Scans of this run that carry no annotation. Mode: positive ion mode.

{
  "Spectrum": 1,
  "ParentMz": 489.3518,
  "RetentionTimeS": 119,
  "peakList": [[59.0649,34],[116.9655,26],[195.0381,29],[237.0876,51],[237.1137,11],[239.1719,23],[294.9826,19],[294.9988,119],[303.2412,19],[319.1943,20],[431.3099,114],[431.3360,39],[471.4014,8],[489.3540,999]]
}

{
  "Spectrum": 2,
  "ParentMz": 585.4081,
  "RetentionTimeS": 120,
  "peakList": [[139.0700,34],[195.0379,33],[287.1591,35],[305.1728,28],[305.2276,66],[361.2317,337],[376.3739,31],[391.2778,19],[392.3660,31],[406.3793,26],[408.2842,19],[510.3738,50],[525.3316,29],[532.4266,37],[532.4550,66],[550.4504,191],[567.3973,68],[567.4207,68],[568.4481,122],[568.4692,85],[583.4154,46],[585.4107,999]]
}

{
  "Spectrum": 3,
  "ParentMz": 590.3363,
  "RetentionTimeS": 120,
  "peakList": [[100.1123,120],[183.0425,97],[183.0520,32],[229.0024,233],[379.1004,43],[435.1707,999],[459.3477,61],[473.2568,96],[491.2182,172],[491.2361,47],[491.2561,44],[532.3386,298],[555.4600,155],[572.3739,68],[573.4598,137],[590.3378,777]]
}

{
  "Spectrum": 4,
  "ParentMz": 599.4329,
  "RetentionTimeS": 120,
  "peakList": [[59.0636,72],[319.1953,999],[337.2067,88],[599.4368,515]]
}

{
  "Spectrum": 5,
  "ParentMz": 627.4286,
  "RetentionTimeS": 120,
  "peakList": [[59.0609,39],[195.0370,21],[217.0194,55],[325.2101,505],[346.0156,24],[347.0287,21],[432.3181,62],[433.3201,60],[433.3411,35],[447.2699,95],[507.2537,51],[507.2766,126],[507.3286,63],[509.2712,25],[510.3467,42],[510.3706,25],[528.2048,34],[546.4574,26],[567.2430,45],[574.4475,99],[610.4752,128],[627.4280,999]]
}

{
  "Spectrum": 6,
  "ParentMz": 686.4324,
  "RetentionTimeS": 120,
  "peakList": [[116.9673,46],[195.0335,822],[196.0409,232],[343.0221,163],[431.0710,244],[491.3712,130],[492.3245,65],[492.3376,33],[492.3640,999],[519.2277,33],[546.3073,137],[627.4002,73],[686.4224,672]]
}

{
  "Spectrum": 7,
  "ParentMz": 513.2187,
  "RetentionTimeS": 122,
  "peakList": [[104.1071,38],[105.1126,34],[184.0744,147],[185.0788,90],[186.0797,98],[195.0354,32],[232.9823,75],[319.1951,56],[432.3970,42],[442.3833,36],[457.1513,999],[457.2171,39],[478.3924,40],[495.3570,145],[496.3973,60],[513.2202,745]]
}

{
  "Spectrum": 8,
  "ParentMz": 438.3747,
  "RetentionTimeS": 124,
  "peakList": [[89.0619,107],[133.0855,206],[177.1062,113],[239.1481,695],[256.9600,94],[266.2853,602],[284.2935,259],[319.1969,999],[320.1926,68],[337.2097,64],[375.3132,91],[375.3429,57],[378.2324,223],[385.3047,115],[403.2485,82],[403.3156,179],[420.2756,84],[420.2974,198],[420.8140,72],[421.2858,66],[421.3496,266],[438.3764,517]]
}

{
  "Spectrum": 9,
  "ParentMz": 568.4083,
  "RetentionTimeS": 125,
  "peakList": [[184.0733,133],[492.3423,71],[510.3546,999],[568.4065,124]]
}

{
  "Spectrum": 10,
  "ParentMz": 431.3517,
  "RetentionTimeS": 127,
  "peakList": [[116.9684,190],[134.9782,49],[195.0367,620],[237.0830,999],[369.2209,39],[371.2163,46],[403.3603,97],[413.3419,276]]
}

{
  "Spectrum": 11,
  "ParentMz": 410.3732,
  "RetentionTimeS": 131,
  "peakList": [[57.0721,39],[59.0626,580],[71.0891,37],[115.0766,49],[149.0236,799],[167.0324,69],[261.1460,68],[279.1601,75],[393.2259,292],[393.3264,48],[410.3741,999]]
}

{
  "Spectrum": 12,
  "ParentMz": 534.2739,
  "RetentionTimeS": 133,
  "peakList": [[245.0000,57],[321.0298,65],[377.0924,182],[433.1545,999],[489.2156,64],[534.2756,563]]
}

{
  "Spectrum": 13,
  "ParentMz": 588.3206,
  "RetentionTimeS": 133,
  "peakList": [[83.0862,13],[100.1131,161],[244.9976,16],[321.0304,13],[377.0932,51],[433.1541,382],[532.2611,13],[588.3215,999]]
}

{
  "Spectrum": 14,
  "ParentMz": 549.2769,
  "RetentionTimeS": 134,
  "peakList": [[59.0623,88],[60.0641,28],[119.0870,56],[120.0907,36],[147.0228,35],[232.9830,141],[263.1212,28],[293.0037,55],[321.0212,48],[321.0369,105],[321.0608,33],[335.1798,33],[377.0863,355],[377.1090,144],[378.0915,33],[433.1542,318],[434.1640,30],[489.2193,820],[489.3323,67],[532.2742,97],[532.2987,44],[549.2758,999]]
}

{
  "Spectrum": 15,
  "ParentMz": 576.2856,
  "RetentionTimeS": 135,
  "peakList": [[88.0761,150],[88.0991,12],[244.9948,25],[321.0272,43],[377.0889,64],[377.1035,29],[433.1537,378],[489.2341,23],[558.4612,60],[576.2863,999]]
}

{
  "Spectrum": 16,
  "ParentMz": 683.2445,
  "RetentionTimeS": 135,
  "peakList": [[116.9673,94],[195.0368,999],[427.0153,143],[623.4283,38],[683.2426,799]]
}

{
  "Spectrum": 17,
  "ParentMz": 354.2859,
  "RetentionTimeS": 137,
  "peakList": [[59.0508,31],[103.0755,105],[175.1344,54],[233.9881,34],[294.0067,41],[295.1952,999],[296.2002,35],[313.2092,157],[354.2852,320]]
}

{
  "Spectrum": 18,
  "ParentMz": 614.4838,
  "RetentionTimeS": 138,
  "peakList": [[133.0852,42],[280.2365,38],[296.2004,35],[392.3656,50],[393.3589,46],[405.3726,33],[415.2544,171],[436.3463,34],[437.3587,34],[494.2171,36],[525.4592,43],[543.4669,39],[554.4343,41],[561.4797,537],[573.4141,147],[579.4909,999],[597.5013,558]]
}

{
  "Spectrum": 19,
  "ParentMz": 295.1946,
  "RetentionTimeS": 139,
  "peakList": [[56.9660,11],[71.9540,6],[72.9624,8],[110.9719,7],[116.9669,75],[134.9800,15],[137.0564,5],[195.0351,109],[196.0386,42],[211.0981,6],[225.1144,10],[237.0823,84],[295.1941,999]]
}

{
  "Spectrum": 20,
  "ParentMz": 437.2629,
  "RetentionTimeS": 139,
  "peakList": [[59.0633,155],[256.9659,100],[295.1960,636],[313.2038,126],[355.2180,84],[377.1945,999],[379.2904,63],[395.2130,178]]
}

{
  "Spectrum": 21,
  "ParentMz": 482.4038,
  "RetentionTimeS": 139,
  "peakList": [[89.0614,82],[133.0853,72],[177.1108,111],[195.1259,71],[207.0350,75],[224.0614,53],[225.0608,132],[267.0034,46],[281.0535,172],[282.0472,48],[283.0452,56],[283.1761,425],[341.3020,999],[341.3501,44],[357.0601,174],[362.2242,117],[374.9706,37],[447.1063,40],[465.1192,97],[465.3721,160],[465.3905,95],[482.4023,867]]
}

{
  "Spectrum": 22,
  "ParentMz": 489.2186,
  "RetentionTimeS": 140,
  "peakList": [[59.0640,10],[146.8752,25],[147.0206,47],[148.8885,70],[195.0364,17],[217.0170,41],[232.9815,307],[237.0898,10],[250.9936,106],[294.9927,217],[321.0249,64],[321.0425,17],[321.0597,11],[331.2566,23],[357.2825,18],[377.0946,155],[429.1405,26],[433.1495,199],[445.3146,59],[489.2212,999]]
}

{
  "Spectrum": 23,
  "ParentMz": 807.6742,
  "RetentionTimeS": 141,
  "peakList": [[295.1938,673],[313.2059,53],[489.2181,44],[489.2400,50],[490.2225,136],[490.2504,94],[491.1907,44],[491.2274,222],[551.3544,59],[551.3644,35],[551.4321,999],[569.4496,84],[597.4895,37],[613.4365,349],[649.4161,76],[687.3898,39],[747.3238,41],[747.3504,123],[747.4144,68],[747.4766,109],[747.4993,62]]
}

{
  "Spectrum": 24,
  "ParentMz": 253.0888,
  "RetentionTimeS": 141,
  "peakList": [[59.0630,417],[88.9382,30],[116.9685,731],[134.9800,74],[195.0370,999],[253.0922,96]]
}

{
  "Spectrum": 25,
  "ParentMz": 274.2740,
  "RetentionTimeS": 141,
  "peakList": [[57.0717,23],[59.0606,16],[71.0539,35],[123.0781,23],[147.0796,50],[175.1594,41],[201.1880,110],[239.2034,88],[257.2460,33],[274.2770,999]]
}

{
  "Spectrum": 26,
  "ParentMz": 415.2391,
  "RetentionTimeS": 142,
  "peakList": [[295.1957,999],[313.2048,165],[355.2152,206],[373.2284,35]]
}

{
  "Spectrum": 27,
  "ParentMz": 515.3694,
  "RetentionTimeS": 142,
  "peakList": [[116.9697,13],[195.0289,12],[217.0352,13],[245.1512,14],[247.1673,196],[265.1592,10],[265.1819,213],[265.2123,14],[273.1864,133],[291.1843,46],[291.1972,15],[323.2188,16],[395.2383,17],[411.1624,44],[411.1927,77],[420.4146,12],[443.3691,12],[452.4244,31],[453.1841,41],[455.1875,50],[462.4100,63],[515.3677,999]]
}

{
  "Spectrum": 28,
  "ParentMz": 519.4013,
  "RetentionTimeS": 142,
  "peakList": [[195.0329,12],[195.0437,12],[198.7818,13],[199.0385,13],[221.1547,13],[239.1514,30],[239.1660,112],[295.1974,56],[296.1647,25],[301.2040,67],[303.2302,59],[313.2912,24],[355.2116,22],[378.0901,23],[405.3106,48],[434.1562,83],[459.1971,265],[459.2347,89],[501.3806,96],[502.2127,20],[502.3946,33],[519.3996,999]]
}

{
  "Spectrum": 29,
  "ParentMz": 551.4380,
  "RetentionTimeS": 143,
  "peakList": [[59.0618,127],[184.0730,86],[195.0372,30],[217.0134,35],[295.1941,756],[313.2023,117],[387.1392,71],[429.1407,40],[478.2009,31],[490.2208,53],[491.1508,32],[491.2161,148],[491.2467,67],[491.2669,48],[524.3877,44],[533.4628,44],[551.4418,999]]
}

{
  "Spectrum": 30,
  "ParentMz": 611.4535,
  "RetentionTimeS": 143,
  "peakList": [[278.2191,140],[279.2292,344],[280.2278,90],[280.2469,126],[295.1939,889],[313.2048,302],[355.0679,162],[355.2275,101],[389.3388,106],[392.3661,99],[404.3575,137],[453.1862,150],[491.2202,285],[524.3688,457],[540.4409,150],[551.4230,448],[551.4451,292],[558.4606,793],[575.4863,137],[576.4709,999],[594.4772,875],[594.5222,139]]
}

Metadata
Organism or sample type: Homo sapiens
Study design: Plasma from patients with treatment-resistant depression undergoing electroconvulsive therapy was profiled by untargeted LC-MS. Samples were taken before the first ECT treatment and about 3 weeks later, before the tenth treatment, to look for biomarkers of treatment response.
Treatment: electroconvulsive therapy
Clinical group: treatment-resistant depression
Material: blood plasma
Method: QTOF positive mode
Time: about 3 weeks, before tenth ECT
Dataset: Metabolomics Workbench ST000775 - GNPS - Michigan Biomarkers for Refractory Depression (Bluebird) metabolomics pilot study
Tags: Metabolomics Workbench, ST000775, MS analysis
